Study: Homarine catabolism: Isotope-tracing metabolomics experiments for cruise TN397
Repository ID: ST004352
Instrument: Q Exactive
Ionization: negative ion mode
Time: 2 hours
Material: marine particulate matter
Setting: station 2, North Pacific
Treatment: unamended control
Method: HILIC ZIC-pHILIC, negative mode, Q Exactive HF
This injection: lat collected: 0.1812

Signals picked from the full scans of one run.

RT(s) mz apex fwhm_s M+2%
336 148.062 1.6e5 11 -
336 160.051 1.6e5 5 -
336 173.046 1.6e5 10 -
336 117.020 1.3e5 20 -
336 115.050 1.3e5 9 -
336 213.089 1.3e5 24 -
336 112.051 1.3e5 13 -
336 164.082 1.3e5 5 -
336 140.046 1.2e5 24 -
336 179.057 1.2e5 18 -
336 126.066 1.2e5 14 -
336 178.062 1.1e5 4 -
336 147.030 1.1e5 5 -
336 154.061 1.0e5 4 -
336 146.054 1.0e5 18 -
336 119.048 1.0e5 8 -
336 211.074 1.0e5 9 -
336 137.046 9.8e4 8 -
336 115.029 9.8e4 17 -
336 201.089 9.5e4 5 -
336 187.073 9.5e4 11 -
336 188.057 9.4e4 20 -
336 108.032 9.0e4 15 -
336 191.057 9.0e4 22 -
336 94.004 9.0e4 31 -
336 139.062 8.7e4 8 -
336 192.089 8.4e4 6 -
336 110.071 7.9e4 22 -
336 68.024 7.9e4 6 -
336 178.073 7.9e4 5 -
336 131.043 6.9e4 6 -
336 308.048 6.3e4 20 -
336 215.068 6.0e4 14 -
336 168.077 5.9e4 6 -
336 62.984 5.8e4 11 -
336 137.071 5.6e4 6 -
336 97.958 5.1e4 12 -
337 193.073 6.6e4 24 -
337 158.035 6.0e4 7 -
337 108.045 5.4e4 61 -
337 141.066 4.7e4 6 -
338 169.051 8.3e4 22 -
338 261.110 7.8e4 39 -
338 164.057 6.5e4 11 -
338 119.043 5.0e4 10 -
339 221.155 7.9e4 57 -
340 101.023 1.4e5 39 -
341 61.027 1.2e5 33 -
341 99.055 1.0e5 34 -
341 199.170 7.2e4 70 -
341 230.105 6.9e4 20 -
341 116.933 5.4e4 9 -
342 180.077 6.4e4 22 -
343 243.100 8.3e4 30 -
343 473.283 6.7e4 13 -
343 103.029 5.1e4 20 -
343 235.953 4.6e4 8 -
344 140.985 1.1e5 32 -
344 135.970 8.7e4 35 -
344 80.916 7.6e4 23 -
344 238.128 6.2e4 74 -
344 239.113 4.4e4 16 -
345 98.966 2.4e5 6 -
345 61.006 8.4e4 13 -
345 136.947 8.2e4 5 -
345 132.019 5.1e4 29 -
345 110.071 5.0e4 22 -
348 90.027 2.9e5 23 -
348 76.003 1.2e5 18 -
349 61.001 5.0e5 5 -
349 96.044 6.1e4 12 -
349 151.051 5.9e4 32 -
350 198.078 2.1e5 13 -
350 196.063 8.2e4 9 -
350 205.073 5.9e4 11 -
350 158.035 5.0e4 5 -
351 190.073 1.4e5 20 -
351 199.073 1.1e5 7 -
351 121.059 9.8e4 36 -
351 119.035 8.3e4 21 -
351 137.071 6.8e4 10 -
351 93.000 5.5e4 11 -
351 124.059 4.9e4 36 -
352 61.037 8.1e4 12 -
352 160.070 4.8e4 5 -
352 122.024 4.5e4 7 -
353 201.089 6.1e4 12 -
353 143.035 7.5e4 22 -
353 176.057 5.6e4 13 -
353 139.062 5.5e4 12 -
353 189.089 4.8e4 7 -
353 163.070 4.4e4 6 -
354 137.054 5.0e4 18 -
354 218.105 4.6e4 16 -
355 142.040 1.0e5 55 -
357 178.073 4.5e4 9 -
358 126.066 4.6e4 11 -
359 98.966 2.4e5 13 -
359 112.014 5.5e4 13 -
360 116.933 5.3e4 16 -
